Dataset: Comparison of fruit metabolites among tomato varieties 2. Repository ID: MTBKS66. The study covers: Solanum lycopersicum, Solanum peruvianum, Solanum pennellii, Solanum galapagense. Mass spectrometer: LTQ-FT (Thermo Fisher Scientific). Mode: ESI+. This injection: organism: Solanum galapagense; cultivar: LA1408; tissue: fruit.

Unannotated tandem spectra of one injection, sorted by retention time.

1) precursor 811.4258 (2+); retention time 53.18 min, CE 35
peak_mz	665.804	666.605	680.248	680.992	722.787	728.170	736.733	737.594	788.493	793.703	802.111	995.525	1065.497	1066.516	1164.507	1165.510	1166.578	1222.529
I	3	14	47	16	14	8	100	46	29	14	5	3	4	8	10	17	5	5

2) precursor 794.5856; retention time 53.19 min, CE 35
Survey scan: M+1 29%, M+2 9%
peak_mz	327.129	378.433	426.962	520.378	536.257	547.939	562.570	613.381	615.456	653.331	654.005	682.500	694.552	719.719	735.235	736.991	776.786	785.374
I	10	16	9	13	11	24	21	15	100	26	19	12	9	14	38	16	21	14

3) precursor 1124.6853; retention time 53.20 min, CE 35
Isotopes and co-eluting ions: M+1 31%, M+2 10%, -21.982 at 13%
peak_mz	863.547	864.548	882.463	898.783	899.568	912.696	949.604	994.804	995.642	1038.010	1038.649	1062.646	1066.109	1066.713	1067.703	1096.555	1105.745	1106.638
I	1	2	1	1	2	1	2	2	7	2	4	2	44	100	4	5	3	32

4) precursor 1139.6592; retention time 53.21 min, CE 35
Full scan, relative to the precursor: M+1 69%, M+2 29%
peak_mz	914.478	1010.432	1053.557	1081.535	1082.587	1111.548	1121.547
I	1	4	3	100	3	3	39

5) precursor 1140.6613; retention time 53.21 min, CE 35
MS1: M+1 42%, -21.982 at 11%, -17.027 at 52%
peak_mz	879.460	914.473	915.482	1010.535	1011.574	1053.616	1054.657	1081.549	1082.563	1083.532	1111.712	1112.608	1121.579	1122.559
I	1	1	1	4	4	3	2	100	85	1	3	2	38	34

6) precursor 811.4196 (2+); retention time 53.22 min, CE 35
peak_mz	666.611	680.423	722.991	727.679	736.451	737.053	737.877	788.515	793.625	794.491	802.032	1065.616	1066.498	1164.573	1165.514	1166.576	1221.554	1222.530
I	12	68	12	5	22	100	5	25	11	4	3	4	7	10	16	5	5	9

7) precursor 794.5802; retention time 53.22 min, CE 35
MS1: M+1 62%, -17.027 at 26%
peak_mz	478.403	497.719	523.944	553.291	558.710	593.287	599.067	611.547	613.516	615.404	653.823	675.379	679.727	735.397	736.319	756.628	776.114	785.505
I	7	12	9	12	8	9	6	24	8	100	24	14	22	27	8	16	12	13

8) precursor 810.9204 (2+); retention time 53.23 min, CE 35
peak_mz	666.049	679.791	680.446	722.581	727.687	736.287	736.970	787.840	788.566	793.315	801.659	994.501	1065.432	1066.304	1164.530	1165.555	1221.524	1222.554
I	20	52	45	23	10	100	98	20	24	15	4	7	10	6	33	15	14	9

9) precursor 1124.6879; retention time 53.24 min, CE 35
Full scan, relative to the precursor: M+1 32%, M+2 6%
peak_mz	864.588	899.512	949.641	967.638	994.832	995.599	1038.644	1062.700	1065.790	1066.661	1067.573	1096.572	1105.763	1106.593	1107.418
I	2	2	1	1	3	7	3	1	24	100	4	3	4	26	2

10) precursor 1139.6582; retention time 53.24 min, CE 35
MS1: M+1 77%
peak_mz	914.414	1010.462	1053.503	1081.519	1082.595	1111.571	1121.560	1122.603
I	1	4	3	100	3	3	41	1

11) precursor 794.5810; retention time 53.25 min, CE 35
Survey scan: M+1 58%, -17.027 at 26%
peak_mz	335.253	368.806	378.051	470.930	478.845	502.455	533.491	553.713	554.586	597.582	615.438	653.649	658.816	726.465	735.480	748.241	759.431	776.536
I	24	9	22	10	10	14	16	22	14	14	100	21	20	8	20	9	13	33

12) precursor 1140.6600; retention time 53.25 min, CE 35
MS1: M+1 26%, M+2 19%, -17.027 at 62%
peak_mz	915.552	1011.543	1053.804	1054.674	1081.714	1082.605	1083.552	1112.540	1122.514	1123.693
I	1	4	1	3	20	100	2	3	46	1

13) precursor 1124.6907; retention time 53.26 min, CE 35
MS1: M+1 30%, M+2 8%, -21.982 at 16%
peak_mz	864.484	899.474	949.593	994.536	995.579	1037.807	1038.710	1062.820	1065.778	1066.625	1067.557	1096.647	1105.893	1106.623	1107.669
I	2	2	1	3	8	1	4	2	29	100	3	4	7	24	1

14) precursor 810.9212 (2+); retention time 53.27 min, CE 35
peak_mz	666.027	680.078	680.973	722.602	727.824	736.329	736.971	788.131	788.995	792.808	793.617	994.439	1065.465	1066.552	1164.544	1165.507	1221.581	1222.670
I	19	99	7	26	10	100	91	39	7	6	11	8	13	7	33	20	14	9

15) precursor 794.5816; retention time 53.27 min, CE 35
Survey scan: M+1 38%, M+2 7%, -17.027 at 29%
peak_mz	335.222	379.671	499.589	500.234	502.393	541.774	553.782	558.752	615.439	653.328	734.944	735.581	741.210	748.164	759.478	764.472	776.506	778.928
I	10	8	11	9	10	14	26	14	100	18	13	23	14	18	10	13	13	10

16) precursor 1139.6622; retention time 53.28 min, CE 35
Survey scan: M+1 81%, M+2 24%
peak_mz	914.554	1010.591	1053.578	1081.562	1082.543	1111.542	1121.567
I	2	4	4	100	3	3	39

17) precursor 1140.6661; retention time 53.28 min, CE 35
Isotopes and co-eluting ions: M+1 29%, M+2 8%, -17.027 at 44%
peak_mz	879.432	914.517	1010.562	1011.578	1053.601	1054.614	1081.608	1082.551	1111.554	1112.623	1121.615	1122.565
I	1	2	5	3	3	3	100	80	3	2	37	32

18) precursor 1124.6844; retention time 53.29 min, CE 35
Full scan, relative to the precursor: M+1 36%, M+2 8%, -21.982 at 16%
peak_mz	864.396	899.607	949.775	994.521	995.675	1038.656	1062.651	1065.797	1066.627	1067.592	1095.873	1096.696	1105.707	1106.610
I	3	1	1	2	7	4	1	28	100	3	1	3	5	25

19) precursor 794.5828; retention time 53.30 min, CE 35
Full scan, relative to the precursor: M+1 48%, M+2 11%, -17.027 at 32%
peak_mz	316.281	335.259	336.283	337.167	353.327	378.455	407.280	472.380	482.304	493.791	504.487	523.548	583.782	597.838	615.530	653.778	669.432	735.311
I	11	13	9	10	6	10	9	9	12	7	7	10	6	7	100	22	6	17

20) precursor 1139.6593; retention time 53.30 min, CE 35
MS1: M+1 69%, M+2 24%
peak_mz	879.384	914.599	1010.540	1053.612	1081.538	1082.606	1111.562	1121.615	1122.756
I	1	1	4	3	100	2	3	38	1

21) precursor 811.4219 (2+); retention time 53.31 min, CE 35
peak_mz	666.154	666.866	680.184	681.017	722.752	723.399	728.075	736.357	736.990	788.495	793.532	995.418	1065.461	1066.485	1164.498	1165.480	1166.461	1222.466
I	12	3	39	12	9	4	5	12	100	21	11	3	4	7	7	19	5	7

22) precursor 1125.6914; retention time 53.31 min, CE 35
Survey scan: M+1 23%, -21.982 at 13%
peak_mz	864.529	865.566	899.578	949.680	995.025	995.687	996.629	1038.604	1039.599	1062.696	1063.785	1066.607	1067.588	1068.547	1096.590	1097.562	1106.649	1107.636
I	2	1	1	1	2	6	4	3	3	1	1	100	69	1	3	3	22	19

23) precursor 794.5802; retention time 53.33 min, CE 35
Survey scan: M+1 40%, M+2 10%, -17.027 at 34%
peak_mz	337.298	351.430	416.366	497.022	498.238	499.273	506.855	566.520	597.464	615.491	653.387	654.200	696.677	712.309	735.558	756.649	776.494	777.134
I	16	6	11	12	6	19	6	10	14	100	26	12	6	13	21	8	12	8

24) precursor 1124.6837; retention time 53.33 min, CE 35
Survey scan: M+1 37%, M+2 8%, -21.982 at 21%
peak_mz	864.564	899.634	949.617	994.663	995.550	1038.719	1062.689	1065.793	1066.594	1067.579	1096.693	1106.580	1107.541
I	2	1	1	1	6	3	1	12	100	3	4	28	1

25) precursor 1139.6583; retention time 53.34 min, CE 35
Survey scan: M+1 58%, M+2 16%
peak_mz	914.553	1010.615	1053.477	1081.568	1082.662	1111.603	1121.601	1122.438
I	1	5	3	100	2	3	39	1

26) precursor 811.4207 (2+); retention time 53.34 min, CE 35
peak_mz	666.187	666.921	679.781	680.487	722.996	728.395	736.537	737.140	788.397	789.039	793.702	802.069	1065.314	1066.438	1164.497	1165.483	1166.485	1222.597
I	15	5	11	54	20	4	40	100	25	9	14	6	6	7	10	19	5	10

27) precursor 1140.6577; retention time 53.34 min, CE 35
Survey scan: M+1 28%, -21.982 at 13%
peak_mz	915.037	1010.545	1011.572	1054.643	1081.727	1082.585	1083.607	1111.943	1112.689	1121.761	1122.609
I	1	1	4	2	29	100	3	1	2	9	38

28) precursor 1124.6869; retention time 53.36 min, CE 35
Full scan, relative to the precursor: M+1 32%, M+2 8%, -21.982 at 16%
peak_mz	864.310	899.574	949.519	994.506	995.510	1038.568	1062.642	1065.875	1066.646	1067.660	1096.644	1105.844	1106.591
I	2	1	1	2	8	4	2	22	100	3	4	3	26

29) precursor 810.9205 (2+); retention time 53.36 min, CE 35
peak_mz	665.809	666.564	680.067	681.000	722.605	727.700	736.586	737.424	788.080	793.234	794.025	994.469	1065.349	1066.537	1164.453	1165.528	1221.518	1222.664
I	8	7	51	3	13	4	100	7	16	6	3	4	7	3	16	10	6	3

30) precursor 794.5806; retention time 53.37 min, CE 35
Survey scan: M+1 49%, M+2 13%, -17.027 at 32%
peak_mz	316.037	335.341	337.225	476.900	499.390	597.681	615.549	646.494	653.059	653.671	687.526	735.254	748.349	756.260	758.887	759.555	776.584	777.486
I	4	16	7	6	5	12	100	8	4	18	4	9	4	5	5	5	4	11
